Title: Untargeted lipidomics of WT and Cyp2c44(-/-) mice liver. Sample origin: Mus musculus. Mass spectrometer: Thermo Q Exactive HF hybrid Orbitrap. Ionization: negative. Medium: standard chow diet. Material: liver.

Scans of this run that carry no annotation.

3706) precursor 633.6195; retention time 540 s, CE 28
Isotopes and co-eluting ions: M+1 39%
70.4016;2.7% / 70.4065;1.1% /
235.9902;0.5% / 300.9599;1.2% /
633.6198;100.0%

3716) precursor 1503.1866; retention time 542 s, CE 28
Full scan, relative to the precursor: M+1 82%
140.0121;3.7% / 255.2331;8.9% /
281.2490;100.0% / 282.2519;4.9% /
283.2644;43.3% / 309.2808;10.4% /
480.3100;3.1% / 744.5559;62.9% /
745.5597;7.0% / 1503.1885;24.6%

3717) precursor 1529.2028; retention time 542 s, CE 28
279.2333;59.6% / 281.2489;100.0% /
283.2645;56.9% / 307.2649;52.9% /
309.2805;23.2% / 311.2964;24.3% /
744.5560;51.1% / 770.5714;64.3% /
771.5735;7.6% / 1529.2035;46.6%

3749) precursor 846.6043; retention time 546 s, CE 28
78.9587;74.1% / 168.0434;59.1% /
281.2491;45.1% / 283.2410;20.4% /
327.2338;45.3% / 339.3275;94.0% /
785.6459;34.8% / 786.6411;100.0% /
787.6300;19.6% / 846.6032;89.0%

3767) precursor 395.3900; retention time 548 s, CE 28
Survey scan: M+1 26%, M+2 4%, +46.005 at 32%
98.8538;0.5% / 395.3902;100.0%

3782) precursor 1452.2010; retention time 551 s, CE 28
152.1565;16.5% / 300.9380;31.0% /
300.9800;100.0% / 798.6427;21.2% /
1183.1031;22.9%

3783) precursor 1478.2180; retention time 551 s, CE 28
168.0421;46.9% / 168.9898;50.1% /
217.2366;100.0% / 240.1055;45.3% /
797.6546;89.7% / 798.6553;66.5% /
1038.5791;55.6% / 1091.6132;48.8% /
1410.1212;67.5%

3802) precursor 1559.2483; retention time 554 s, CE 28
140.0123;4.1% / 281.2493;11.1% /
283.2646;36.9% / 309.2806;100.0% /
310.2840;3.8% / 311.2962;9.7% /
771.6372;9.9% / 772.5860;56.1% /
773.5898;3.7% / 1559.2531;29.5%

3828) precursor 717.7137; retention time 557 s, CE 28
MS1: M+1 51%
79.7457;2.8% / 79.7515;1.1% /
300.9645;1.4% / 717.7141;100.0%

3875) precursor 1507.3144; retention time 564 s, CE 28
168.0433;30.9% / 799.6709;100.0% /
800.6743;10.1% / 859.6911;30.1% /
860.6938;3.5%

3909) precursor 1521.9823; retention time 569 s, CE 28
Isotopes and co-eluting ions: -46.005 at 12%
152.9960;57.3% / 169.2184;3.5% /
279.2331;100.0% / 280.2366;26.2% /
305.2493;26.9% / 306.2526;7.6% /
327.2339;4.4% / 415.2259;8.9% /
416.2312;3.1% / 433.2353;5.1%

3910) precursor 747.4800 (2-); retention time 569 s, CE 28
112.9859;4.4% / 152.9960;13.9% /
279.2332;100.0% / 280.2368;13.9% /
283.2409;3.5% / 327.2334;10.0% /
415.2263;9.8% / 687.5458;4.8% /
747.4844;26.5% / 1215.7159;3.1%

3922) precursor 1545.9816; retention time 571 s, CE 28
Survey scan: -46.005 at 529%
152.9961;62.3% / 255.2340;4.9% /
279.2332;60.4% / 281.2491;41.0% /
283.2440;5.2% / 300.9407;5.3% /
300.9823;10.9% / 327.2333;14.4% /
415.2257;6.0% / 1545.9817;100.0%

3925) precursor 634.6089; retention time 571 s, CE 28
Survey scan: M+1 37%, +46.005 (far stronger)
237.2226;15.9% / 263.2383;10.3% /
335.3330;18.1% / 352.3594;11.7% /
353.3426;7.4% / 378.3750;59.2% /
392.3913;14.7% / 394.3697;6.9% /
604.6060;7.0% / 634.6151;100.0%

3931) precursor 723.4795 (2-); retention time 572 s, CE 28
152.9961;9.1% / 279.2332;100.0% /
280.2365;13.8% / 415.2261;8.2% /
592.3632;2.5% / 723.4796;22.9% /
1167.7284;4.1% / 1168.7323;2.6%

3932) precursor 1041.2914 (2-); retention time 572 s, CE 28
152.9961;8.3% / 279.2333;100.0% /
280.2366;17.6% / 415.2260;7.9% /
723.4800;32.7% / 723.9811;33.8% /
724.4822;11.9% / 1167.7231;2.5%

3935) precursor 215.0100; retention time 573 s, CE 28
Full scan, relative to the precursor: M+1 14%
57.0346;1.6% / 59.0140;2.2% /
106.9813;1.1% / 125.0972;1.5% /
144.0099;1.1% / 153.0926;1.1% /
153.1288;2.0% / 171.1030;2.6% /
197.1183;2.2% / 215.0101;100.0%

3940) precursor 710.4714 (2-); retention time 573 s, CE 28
152.9959;12.5% / 253.2173;34.5% /
254.2207;3.6% / 279.2332;100.0% /
280.2360;14.6% / 415.2266;7.4% /
579.3546;3.8% / 664.6270;3.3% /
710.4720;25.5% / 1141.7103;3.5%

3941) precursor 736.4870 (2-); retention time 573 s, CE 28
152.9960;12.6% / 279.2331;100.0% /
280.2368;16.3% / 300.9697;2.3% /
305.2494;32.2% / 306.2532;4.7% /
415.2263;8.7% / 736.4882;24.0% /
1193.7223;2.9% / 1194.7546;2.1%

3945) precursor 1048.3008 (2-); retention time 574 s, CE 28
152.9961;8.0% / 279.2333;100.0% /
280.2365;11.8% / 415.2261;6.8% /
723.4797;38.0% / 723.9808;26.9% /
724.4804;5.1% / 1167.7255;2.3%

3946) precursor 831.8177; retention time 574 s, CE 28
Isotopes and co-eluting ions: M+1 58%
78.9587;13.9% / 168.0435;16.7% /
175.1806;4.1% / 279.2335;12.8% /
280.2368;5.5% / 281.2453;5.6% /
300.9549;10.5% / 771.6456;20.0% /
813.8051;8.9% / 831.8194;100.0%

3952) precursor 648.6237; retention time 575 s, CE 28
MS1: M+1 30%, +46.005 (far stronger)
237.2228;25.2% / 263.2383;13.9% /
349.3484;25.8% / 366.3749;16.5% /
367.3582;9.9% / 392.3909;84.3% /
393.3941;8.4% / 408.3859;10.1% /
618.6203;8.0% / 648.6307;100.0%

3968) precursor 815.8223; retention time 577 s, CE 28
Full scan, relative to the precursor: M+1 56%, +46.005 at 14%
234.1844;1.4% / 300.9560;5.2% /
741.5345;1.5% / 771.8347;1.6% /
773.7754;3.4% / 815.8220;100.0%

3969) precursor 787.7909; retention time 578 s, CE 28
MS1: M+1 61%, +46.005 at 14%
105.0538;3.3% / 139.0072;6.1% /
142.0503;3.8% / 281.2498;5.5% /
300.9677;17.2% / 462.3967;3.5% /
597.9740;3.4% / 787.7928;100.0%

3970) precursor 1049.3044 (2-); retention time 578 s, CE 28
152.9959;11.7% / 279.2332;100.0% /
280.2367;17.9% / 281.2488;39.5% /
282.2521;6.8% / 415.2258;9.0% /
724.4874;46.3% / 724.9889;43.4% /
725.4896;15.5% / 1169.7329;2.0%

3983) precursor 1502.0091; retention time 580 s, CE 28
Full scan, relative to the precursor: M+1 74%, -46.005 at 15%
152.9961;56.2% / 279.2333;97.9% /
280.2368;10.6% / 281.2488;17.5% /
282.2526;7.2% / 305.2495;24.8% /
307.2651;22.0% / 415.2264;10.3% /
433.2365;5.8% / 1502.0112;100.0%

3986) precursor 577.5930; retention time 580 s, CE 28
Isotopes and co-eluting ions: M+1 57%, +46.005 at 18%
59.1302;1.2% / 64.1772;2.9% /
64.7009;1.4% / 84.9694;1.4% /
92.6481;1.4% / 94.1335;1.3% /
215.3083;2.8% / 215.3305;2.0% /
577.5933;100.0%

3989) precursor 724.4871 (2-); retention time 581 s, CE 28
152.9961;12.8% / 279.2334;100.0% /
280.2367;14.6% / 281.2491;39.4% /
282.2524;5.8% / 415.2265;8.2% /
417.2414;2.0% / 724.4880;26.3% /
1169.7424;3.2%

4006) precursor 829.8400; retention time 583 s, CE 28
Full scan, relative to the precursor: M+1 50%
78.9594;5.6% / 168.0439;6.7% /
279.2327;46.4% / 281.2509;5.6% /
282.2517;7.8% / 283.2646;18.2% /
300.9477;24.5% / 300.9898;9.8% /
770.5699;28.5% / 829.8417;100.0%

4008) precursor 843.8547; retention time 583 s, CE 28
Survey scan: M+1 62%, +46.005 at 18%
93.7617;3.0% / 93.7692;1.3% /
93.8739;0.5% / 210.9567;0.8% /
843.8549;100.0%

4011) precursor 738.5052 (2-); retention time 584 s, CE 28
152.9960;17.0% / 255.2334;16.2% /
279.2333;100.0% / 280.2375;13.8% /
281.2490;43.3% / 303.2342;25.9% /
307.2651;34.7% / 309.2805;13.4% /
415.2253;8.6% / 738.5059;70.8%

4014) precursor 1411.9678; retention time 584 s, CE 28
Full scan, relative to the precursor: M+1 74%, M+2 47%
152.9960;57.0% / 241.2174;51.3% /
253.2170;6.9% / 255.2323;7.7% /
279.2333;85.7% / 281.2492;30.0% /
300.9497;17.0% / 377.2079;7.6% /
415.2273;12.3% / 1411.9655;100.0%

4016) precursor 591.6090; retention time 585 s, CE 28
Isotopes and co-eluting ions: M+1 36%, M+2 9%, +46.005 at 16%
96.0227;2.7% / 120.9032;3.1% /
131.9058;3.0% / 174.1678;2.4% /
214.9767;6.0% / 300.9676;3.0% /
591.6096;100.0%

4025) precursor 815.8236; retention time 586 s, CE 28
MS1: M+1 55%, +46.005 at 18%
279.2338;5.1% / 300.9531;18.8% /
366.8921;4.7% / 815.8223;100.0%

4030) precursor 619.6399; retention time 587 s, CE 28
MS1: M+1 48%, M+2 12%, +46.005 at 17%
146.8889;1.8% / 198.1908;1.7% /
619.6405;100.0%

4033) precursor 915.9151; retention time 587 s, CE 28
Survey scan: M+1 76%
87.9663;1.5% / 300.9600;6.0% /
316.8124;1.3% / 380.7360;1.2% /
690.6226;1.4% / 855.8551;3.6% /
897.9059;10.5% / 915.9109;100.0%

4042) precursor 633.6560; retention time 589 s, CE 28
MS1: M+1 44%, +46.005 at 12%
65.4068;2.5% / 70.4059;3.4% /
157.7560;2.7% / 171.2411;2.7% /
192.4232;2.7% / 213.8701;8.6% /
225.5853;2.9% / 300.9552;4.9% /
633.6565;100.0%

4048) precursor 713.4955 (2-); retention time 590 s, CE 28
152.9964;15.3% / 255.2331;42.1% /
256.2354;6.0% / 279.2332;42.2% /
280.2368;7.1% / 281.2490;100.0% /
282.2523;14.4% / 391.2267;6.0% /
713.4949;42.7% / 1145.7404;5.1%

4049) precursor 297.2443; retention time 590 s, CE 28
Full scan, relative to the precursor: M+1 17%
59.0141;5.2% / 297.2436;100.0%

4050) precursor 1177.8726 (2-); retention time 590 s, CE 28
255.2330;34.0% / 279.2333;49.4% /
280.2365;7.5% / 281.2489;100.0% /
282.2525;16.7% / 713.4952;35.3% /
713.9967;36.1% / 714.4977;12.1% /
726.5031;24.3% / 727.0040;20.1%

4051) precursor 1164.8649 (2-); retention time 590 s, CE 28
255.2333;56.7% / 279.2332;49.6% /
280.2363;8.9% / 281.2488;100.0% /
282.2520;16.4% / 700.4875;15.2% /
700.9871;13.5% / 713.4954;44.2% /
713.9963;43.2% / 714.4984;16.0%

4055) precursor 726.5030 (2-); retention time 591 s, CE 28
152.9962;18.9% / 255.2332;15.8% /
279.2334;65.8% / 280.2367;10.8% /
281.2491;100.0% / 282.2528;16.1% /
283.2639;13.2% / 307.2649;13.8% /
417.2394;6.2% / 726.5031;51.9%

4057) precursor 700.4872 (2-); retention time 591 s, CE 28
152.9962;23.6% / 253.2179;6.7% /
255.2331;100.0% / 256.2370;10.1% /
279.2332;63.8% / 280.2362;6.7% /
281.2490;70.7% / 282.2533;8.8% /
391.2264;15.8% / 700.4871;54.6%

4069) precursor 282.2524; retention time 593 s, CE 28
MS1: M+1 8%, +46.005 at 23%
118.3353;3.9% / 118.3458;3.0% /
214.9650;6.0% / 239.2009;3.8% /
282.2526;100.0%

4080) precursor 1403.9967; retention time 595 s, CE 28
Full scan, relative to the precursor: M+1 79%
96.9701;2.7% / 152.9961;41.8% /
255.2332;100.0% / 256.2362;4.9% /
281.2491;45.7% / 282.2520;2.2% /
391.2262;12.3% / 409.2358;6.8% /
673.4815;6.0% / 1403.9969;65.3%

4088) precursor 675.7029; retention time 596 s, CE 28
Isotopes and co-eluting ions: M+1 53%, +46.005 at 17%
62.9051;5.5% / 75.0779;5.2% /
215.8195;7.7% / 215.8394;10.6% /
300.9768;9.0% / 481.5726;6.8% /
521.3193;7.0% / 675.7045;100.0%

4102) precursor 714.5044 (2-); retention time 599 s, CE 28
152.9957;9.3% / 217.2079;11.1% /
217.2291;12.6% / 255.2333;76.5% /
256.2361;10.5% / 279.2332;72.5% /
281.2501;59.7% / 283.2639;17.7% /
307.2653;24.7% / 714.5054;100.0%

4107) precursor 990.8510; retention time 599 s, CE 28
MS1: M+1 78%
100.8892;2.8% / 213.8555;8.7% /
231.2343;3.1% / 283.2442;8.0% /
300.9525;3.6% / 327.2340;100.0% /
328.2376;6.2% / 406.9080;3.5% /
592.3967;3.2% / 881.0477;3.2%

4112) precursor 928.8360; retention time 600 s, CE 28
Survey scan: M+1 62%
93.0386;4.0% / 105.8858;3.6% /
253.2177;49.4% / 255.2332;100.0% /
255.2626;6.2% / 256.2366;4.8% /
279.2342;39.4% / 281.2488;55.0% /
300.9599;20.8% / 505.6060;3.6%

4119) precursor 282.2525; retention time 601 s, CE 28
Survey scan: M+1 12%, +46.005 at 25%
58.5953;2.9% / 92.9658;2.8% /
100.8486;3.2% / 154.7384;3.0% /
239.2005;5.2% / 282.2525;100.0%

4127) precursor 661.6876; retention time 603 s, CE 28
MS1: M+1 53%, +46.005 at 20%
215.7921;18.8% / 300.9788;12.5% /
459.2342;12.3% / 661.6862;100.0%

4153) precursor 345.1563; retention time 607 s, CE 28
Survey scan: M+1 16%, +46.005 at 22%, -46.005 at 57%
59.0142;28.1% / 87.0089;23.1% /
99.0455;31.1% / 112.9860;33.5% /
280.9853;36.0% / 323.7235;25.9% /
345.1556;100.0%

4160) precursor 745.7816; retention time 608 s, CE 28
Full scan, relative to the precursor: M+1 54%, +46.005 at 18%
160.9637;3.3% / 216.8954;4.1% /
607.5460;3.2% / 629.8260;2.9% /
745.7827;100.0%

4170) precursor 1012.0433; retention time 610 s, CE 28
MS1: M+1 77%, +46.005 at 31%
83.9598;2.7% / 91.9833;2.4% /
99.8784;2.4% / 217.2005;2.6% /
217.2228;3.5% / 1012.0431;100.0%

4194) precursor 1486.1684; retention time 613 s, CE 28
234.1028;12.7% / 235.1111;10.6% /
241.0121;88.1% / 276.1134;19.2% /
327.0854;11.5% / 396.1534;13.3% /
1325.1161;100.0% / 1326.1217;13.8% /
1367.1254;77.1% / 1469.1509;29.0%

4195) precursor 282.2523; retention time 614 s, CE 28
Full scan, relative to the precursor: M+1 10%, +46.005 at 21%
160.9166;2.8% / 217.2171;5.4% /
239.2029;8.0% / 282.2526;100.0%

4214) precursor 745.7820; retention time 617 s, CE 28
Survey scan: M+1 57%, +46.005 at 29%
94.1304;4.9% / 96.0634;5.6% /
300.9568;21.2% / 329.2540;6.6% /
745.7820;100.0%

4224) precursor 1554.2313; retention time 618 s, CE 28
172.8007;17.8% / 235.1092;16.1% /
241.0121;57.1% / 276.1132;16.2% /
285.0384;14.8% / 396.1561;19.4% /
1392.1722;13.8% / 1393.1808;100.0% /
1435.1962;59.0% / 1537.2192;18.8%

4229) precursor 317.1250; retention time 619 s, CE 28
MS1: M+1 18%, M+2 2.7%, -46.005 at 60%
57.0349;71.8% / 59.0141;67.9% /
87.0090;100.0% / 94.1288;28.4% /
99.0455;54.4% / 129.0829;34.5% /
143.0712;36.2% / 216.1132;75.0% /
271.1192;94.4% / 317.1270;64.7%

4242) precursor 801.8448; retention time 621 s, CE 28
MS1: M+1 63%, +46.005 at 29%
168.0435;3.4% / 217.2215;2.4% /
224.0706;3.4% / 255.2335;34.7% /
279.2334;100.0% / 279.2636;2.0% /
742.5407;46.4% / 801.8427;42.9%

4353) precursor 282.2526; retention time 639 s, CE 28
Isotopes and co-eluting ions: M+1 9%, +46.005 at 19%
217.2245;6.0% / 239.2018;11.0% /
265.1786;3.6% / 282.2524;100.0%

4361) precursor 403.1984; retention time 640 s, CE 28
57.0347;81.2% / 59.0140;50.0% /
60.0241;46.9% / 87.0088;68.8% /
112.9862;85.9% / 217.2312;91.2% /
300.9697;69.3% / 357.1956;53.4% /
373.1822;53.5% / 403.1958;100.0%

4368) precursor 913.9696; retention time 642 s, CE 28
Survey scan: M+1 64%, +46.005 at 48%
215.8441;7.0% / 227.0840;3.2% /
267.2991;3.2% / 913.9699;100.0%

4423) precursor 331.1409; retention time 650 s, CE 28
59.0142;98.9% / 73.0287;40.1% /
87.0086;81.4% / 99.0452;48.6% /
112.9853;79.2% / 113.0603;47.6% /
143.0719;52.4% / 285.1345;45.9% /
300.9651;73.9% / 331.1405;100.0%

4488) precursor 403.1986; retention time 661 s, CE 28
59.0142;58.3% / 68.9952;44.3% /
87.0092;71.0% / 112.9859;100.0% /
229.1849;38.9% / 275.1951;38.8% /
339.8009;38.8% / 342.3708;40.2% /
357.1946;47.1% / 403.1969;62.0%

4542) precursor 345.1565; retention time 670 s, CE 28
57.0348;28.5% / 59.0140;37.9% /
68.9948;28.0% / 87.0087;46.0% /
112.9856;47.5% / 143.0701;20.4% /
160.9755;23.1% / 280.9843;30.0% /
299.1502;21.7% / 345.1558;100.0%

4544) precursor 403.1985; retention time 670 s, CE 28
57.0346;26.4% / 59.0141;37.8% /
68.9949;34.7% / 87.0086;43.2% /
99.0448;31.1% / 112.9858;100.0% /
357.1934;53.4% / 403.1978;87.4%

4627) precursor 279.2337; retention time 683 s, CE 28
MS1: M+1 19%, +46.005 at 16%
109.0518;0.8% / 279.2334;100.0%

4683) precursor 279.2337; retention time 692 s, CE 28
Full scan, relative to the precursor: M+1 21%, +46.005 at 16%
199.0961;0.7% / 279.2335;100.0%

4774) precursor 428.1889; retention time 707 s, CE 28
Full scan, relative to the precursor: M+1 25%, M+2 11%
68.9949;40.4% / 80.0770;7.9% /
112.9861;100.0% / 117.9196;11.1% /
215.8112;16.0% / 215.8325;19.6% /
338.9368;9.1% / 398.3302;9.7%

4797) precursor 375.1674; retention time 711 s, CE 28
57.0346;45.6% / 87.0086;92.8% /
99.0454;48.0% / 112.9860;45.4% /
113.0608;48.0% / 143.0715;71.7% /
300.9804;100.0% / 329.1601;71.8% /
375.1654;46.5%

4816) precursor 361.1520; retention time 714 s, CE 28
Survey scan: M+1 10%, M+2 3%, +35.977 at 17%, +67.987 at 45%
57.0346;57.7% / 73.0289;49.3% /
87.0087;99.5% / 99.0450;72.9% /
215.2366;100.0% / 300.9638;69.1% /
315.1451;75.6% / 315.1818;49.7% /
326.8452;48.3% / 361.1486;89.4%

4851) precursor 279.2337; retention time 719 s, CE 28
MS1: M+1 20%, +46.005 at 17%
265.7893;0.7% / 279.2334;100.0%

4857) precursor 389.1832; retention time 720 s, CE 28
57.0347;71.8% / 59.0142;67.7% /
68.9947;42.3% / 83.9580;35.8% /
87.0088;100.0% / 99.0455;37.9% /
112.9859;88.4% / 217.2504;42.5% /
315.0350;40.5% / 315.2395;49.0%

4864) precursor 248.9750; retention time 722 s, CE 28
58.9917;3.1% / 96.9604;11.9% /
112.9858;42.2% / 148.9921;3.4% /
151.0072;100.0% / 152.9784;3.7% /
154.9737;21.0% / 176.9179;4.5% /
230.9637;4.5% / 248.9751;64.8%

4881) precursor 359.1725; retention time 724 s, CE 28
50.9311;27.4% / 59.0142;100.0% /
63.9011;33.7% / 87.0089;91.3% /
112.9862;74.2% / 217.2370;54.2% /
217.2571;39.1% / 300.9632;52.5% /
313.1670;33.7% / 359.1755;66.8%

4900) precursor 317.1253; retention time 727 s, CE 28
57.0348;2.8% / 59.0142;3.3% /
87.0087;4.8% / 99.0454;4.3% /
112.9860;100.0% / 180.9732;8.9% /
215.8194;2.7% / 248.9606;3.7% /
271.1190;6.7% / 317.1244;4.0%

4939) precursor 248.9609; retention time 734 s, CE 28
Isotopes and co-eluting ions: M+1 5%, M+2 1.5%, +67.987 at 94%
112.9860;100.0% / 151.0073;4.0%

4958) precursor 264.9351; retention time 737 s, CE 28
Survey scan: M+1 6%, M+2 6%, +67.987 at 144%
112.9860;100.0% / 207.0883;4.7%

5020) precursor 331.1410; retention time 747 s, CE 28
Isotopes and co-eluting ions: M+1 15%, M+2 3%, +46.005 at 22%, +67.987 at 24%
57.0348;55.1% / 59.0141;73.1% /
73.0290;34.9% / 87.0090;100.0% /
97.0663;40.0% / 99.0454;39.0% /
112.9859;41.4% / 143.0715;31.2% /
156.1235;31.2% / 331.1390;83.8%

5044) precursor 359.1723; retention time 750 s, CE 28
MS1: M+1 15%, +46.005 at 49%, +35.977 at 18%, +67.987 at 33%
59.0142;44.7% / 68.9950;35.6% /
87.0089;71.2% / 112.9859;71.5% /
217.2472;44.0% / 217.2678;31.9% /
300.9631;37.6% / 313.1304;31.5% /
313.1668;40.8% / 359.1712;100.0%

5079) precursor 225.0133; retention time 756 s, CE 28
57.0345;3.7% / 68.9949;31.9% /
87.0084;4.6% / 93.1294;2.8% /
112.9860;100.0% / 137.0972;4.7% /
181.0876;3.3% / 181.1239;3.2% /
207.1016;6.0% / 217.2585;3.0%

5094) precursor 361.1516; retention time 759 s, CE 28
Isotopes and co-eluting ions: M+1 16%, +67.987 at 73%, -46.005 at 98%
57.0345;42.2% / 99.0454;83.4% /
112.9860;100.0% / 147.9134;38.4% /
217.0457;54.0% / 288.9540;38.3% /
300.9706;45.3% / 315.1454;56.7%

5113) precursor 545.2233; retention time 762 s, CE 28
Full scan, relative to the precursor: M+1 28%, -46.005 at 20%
68.9950;37.1% / 79.9211;8.0% /
87.0087;11.6% / 109.1219;8.8% /
112.9860;100.0% / 154.0450;9.1% /
167.0021;8.1% / 300.9748;11.4%

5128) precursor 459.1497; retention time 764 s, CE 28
61.9884;6.6% / 68.9949;35.2% /
99.0452;8.9% / 112.9861;100.0% /
122.0735;6.5% / 216.2058;15.5%

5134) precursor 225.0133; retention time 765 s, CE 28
68.9949;29.3% / 87.0086;3.2% /
112.9859;100.0% / 116.9087;2.7% /
137.0973;3.3% / 179.0557;4.1% /
181.1239;4.8% / 207.1029;3.5% /
213.1741;2.8% / 217.2547;4.1%

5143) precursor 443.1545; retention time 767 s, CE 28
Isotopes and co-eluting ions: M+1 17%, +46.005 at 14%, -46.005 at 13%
68.9950;39.6% / 80.0682;6.9% /
87.0090;8.9% / 112.9860;100.0% /
145.8915;5.8% / 300.9550;8.6% /
366.3433;6.0%

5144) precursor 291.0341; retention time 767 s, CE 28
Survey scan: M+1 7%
68.9949;29.1% / 112.9860;100.0% /
154.1364;3.5% / 217.2470;5.2%

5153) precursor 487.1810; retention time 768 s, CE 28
61.9883;8.3% / 68.9950;39.9% /
69.0154;5.8% / 87.0085;12.5% /
88.0624;6.6% / 112.9860;100.0% /
222.9413;7.2% / 226.1396;7.2%

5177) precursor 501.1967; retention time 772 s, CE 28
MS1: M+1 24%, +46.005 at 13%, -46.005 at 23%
68.9948;27.1% / 112.9860;100.0% /
188.9230;5.9% / 217.2523;8.0% /
268.8295;6.6% / 296.3634;6.4% /
300.9770;6.8% / 456.1497;7.3%

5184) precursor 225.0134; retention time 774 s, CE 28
68.9949;33.0% / 112.9860;100.0% /
133.0752;2.3% / 137.0971;3.8% /
181.0864;3.3% / 181.1239;4.2% /
188.0972;2.5% / 213.7692;5.5% /
213.7927;5.2%

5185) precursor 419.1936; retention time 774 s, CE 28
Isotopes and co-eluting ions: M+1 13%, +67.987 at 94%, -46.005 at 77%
53.0829;45.5% / 57.0346;42.5% /
61.9882;73.7% / 87.0088;71.2% /
99.0458;62.8% / 112.9862;97.6% /
115.9209;45.8% / 216.2057;100.0% /
355.7372;59.8%

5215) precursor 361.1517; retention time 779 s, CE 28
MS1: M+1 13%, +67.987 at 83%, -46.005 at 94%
73.0289;50.1% / 99.0454;93.5% /
112.9864;100.0% / 315.1458;50.4% /
315.1842;45.0%

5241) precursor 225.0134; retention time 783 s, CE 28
57.0349;2.6% / 59.0139;2.9% /
68.9949;35.4% / 71.0492;2.9% /
87.0084;2.6% / 112.9860;100.0% /
137.0970;4.8% / 181.1234;4.8% /
207.1028;4.1% / 217.2552;4.3%

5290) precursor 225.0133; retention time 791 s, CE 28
68.9949;29.1% / 87.0087;4.6% /
112.9860;100.0% / 137.0976;4.8% /
181.1239;2.8% / 207.1011;2.2% /
213.9205;4.6% / 213.9441;4.6%

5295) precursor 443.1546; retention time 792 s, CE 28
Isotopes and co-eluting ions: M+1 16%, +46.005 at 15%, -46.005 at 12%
68.9948;33.8% / 112.9860;100.0% /
216.1926;7.0% / 216.2144;14.6% /
300.9526;12.3% / 401.3153;8.3%

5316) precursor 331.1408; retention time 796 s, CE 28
53.0043;32.6% / 57.0350;45.8% /
59.0141;76.1% / 87.0088;85.7% /
97.0663;50.5% / 112.9861;100.0% /
166.9323;37.0% / 217.2474;79.7% /
331.1395;77.2%

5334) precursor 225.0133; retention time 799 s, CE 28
50.0062;2.3% / 68.9949;34.9% /
87.0083;3.0% / 112.9860;100.0% /
131.1225;2.6% / 137.0971;4.2% /
179.0573;4.6% / 181.0870;2.7% /
181.1236;4.2% / 207.1031;3.5%

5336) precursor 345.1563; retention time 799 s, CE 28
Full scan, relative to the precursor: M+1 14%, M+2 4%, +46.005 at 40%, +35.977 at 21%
57.0347;22.5% / 59.0140;23.4% /
66.0703;16.2% / 87.0089;42.2% /
112.9860;35.8% / 125.0342;18.3% /
217.2518;32.2% / 300.9716;29.9% /
345.1536;100.0%

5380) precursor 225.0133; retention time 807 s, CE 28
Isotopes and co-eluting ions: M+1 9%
68.9949;28.6% / 112.9859;100.0% /
137.0982;2.7% / 181.1226;2.3%

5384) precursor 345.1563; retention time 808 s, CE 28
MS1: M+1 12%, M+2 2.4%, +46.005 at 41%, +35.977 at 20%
59.0142;20.8% / 87.0089;41.7% /
99.0454;25.5% / 112.9862;48.3% /
143.0715;18.2% / 217.2491;28.9% /
255.0715;17.2% / 266.1729;19.1% /
300.9564;26.5% / 345.1540;100.0%

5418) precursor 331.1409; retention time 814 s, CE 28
55.0667;28.3% / 59.0140;57.3% /
68.9946;25.7% / 87.0087;27.2% /
112.9854;100.0% / 147.0385;26.0% /
149.8903;26.2% / 217.2416;53.5% /
300.9734;47.6% / 331.1377;62.2%

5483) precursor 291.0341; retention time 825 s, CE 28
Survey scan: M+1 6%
68.9950;25.0% / 112.9859;100.0% /
116.9516;4.6% / 152.8050;5.4% /
192.1793;5.8% / 217.2555;5.0% /
218.7773;5.7%

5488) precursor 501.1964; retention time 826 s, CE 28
68.9949;29.4% / 70.0080;5.8% /
77.0276;5.3% / 87.0088;5.6% /
112.9861;100.0% / 217.2482;7.6%

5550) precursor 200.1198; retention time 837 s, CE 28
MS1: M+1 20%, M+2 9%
57.0347;3.3% / 59.0139;6.0% /
87.0087;11.5% / 113.0608;4.3% /
139.1129;8.0% / 183.1019;2.9% /
200.1194;100.0%

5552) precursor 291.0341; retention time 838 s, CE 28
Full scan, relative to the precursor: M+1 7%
68.9949;35.7% / 112.9859;100.0% /
217.2502;8.3% / 220.1272;4.5%

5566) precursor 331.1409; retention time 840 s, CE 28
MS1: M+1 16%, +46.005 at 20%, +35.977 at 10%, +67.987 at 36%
59.0140;75.4% / 68.9947;50.1% /
87.0087;93.1% / 98.9851;35.1% /
100.9369;36.4% / 112.9859;100.0% /
132.9439;34.8% / 217.2521;65.9% /
300.9636;49.9% / 331.1371;75.7%

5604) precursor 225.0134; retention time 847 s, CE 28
68.9949;28.4% / 87.0090;2.4% /
112.9860;100.0% / 137.0973;3.4% /
179.0560;4.3% / 181.0874;2.2% /
181.1237;3.5% / 217.1169;2.0%

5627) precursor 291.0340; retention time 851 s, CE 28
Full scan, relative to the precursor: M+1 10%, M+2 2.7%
68.9950;28.5% / 112.9860;100.0% /
217.2548;9.2% / 252.0153;4.1%

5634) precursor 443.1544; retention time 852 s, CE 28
52.8991;5.5% / 61.9883;8.0% /
68.9948;33.3% / 112.9861;100.0% /
198.2360;5.9% / 216.9319;8.8% /
234.9073;7.0% / 257.0427;6.1% /
300.9549;8.4% / 335.6573;5.6%

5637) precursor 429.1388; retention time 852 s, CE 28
68.0040;7.2% / 68.9324;8.1% /
68.9949;34.6% / 87.0085;14.0% /
112.9860;100.0% / 210.0404;7.4% /
217.2590;14.7% / 300.9629;13.6%

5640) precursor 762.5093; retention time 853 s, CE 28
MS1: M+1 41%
61.9883;24.4% / 68.9950;17.8% /
112.9861;51.0% / 187.9518;13.0% /
207.9707;15.3% / 255.2328;100.0% /
327.2350;82.2% / 497.3327;13.1% /
762.5034;80.1%

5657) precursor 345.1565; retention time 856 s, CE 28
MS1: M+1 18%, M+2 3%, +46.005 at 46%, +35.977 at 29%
57.0348;18.8% / 59.0139;24.4% /
83.9617;19.0% / 87.0088;50.0% /
93.0293;16.7% / 112.9858;46.8% /
214.8076;55.7% / 280.9825;20.1% /
300.9462;18.5% / 345.1547;100.0%

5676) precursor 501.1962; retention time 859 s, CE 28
61.9883;9.7% / 68.9949;38.8% /
112.9860;100.0% / 120.9088;6.3% /
135.1042;6.0% / 172.1702;6.0% /
202.0132;6.2% / 252.9805;5.7% /
337.1955;6.0%

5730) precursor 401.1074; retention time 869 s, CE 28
68.9948;32.5% / 87.0086;6.8% /
112.9860;100.0% / 300.9479;7.8% /
300.9790;8.7%

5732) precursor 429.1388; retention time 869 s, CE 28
68.9947;45.0% / 87.0091;12.0% /
112.9860;100.0% / 167.8740;8.4% /
217.2607;14.6% / 293.8976;8.0%

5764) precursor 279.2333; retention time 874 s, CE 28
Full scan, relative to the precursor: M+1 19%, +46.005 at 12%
218.0007;0.7% / 279.2334;100.0%

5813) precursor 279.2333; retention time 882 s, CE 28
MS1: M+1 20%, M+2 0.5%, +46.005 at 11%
69.8067;1.1% / 279.2334;100.0%
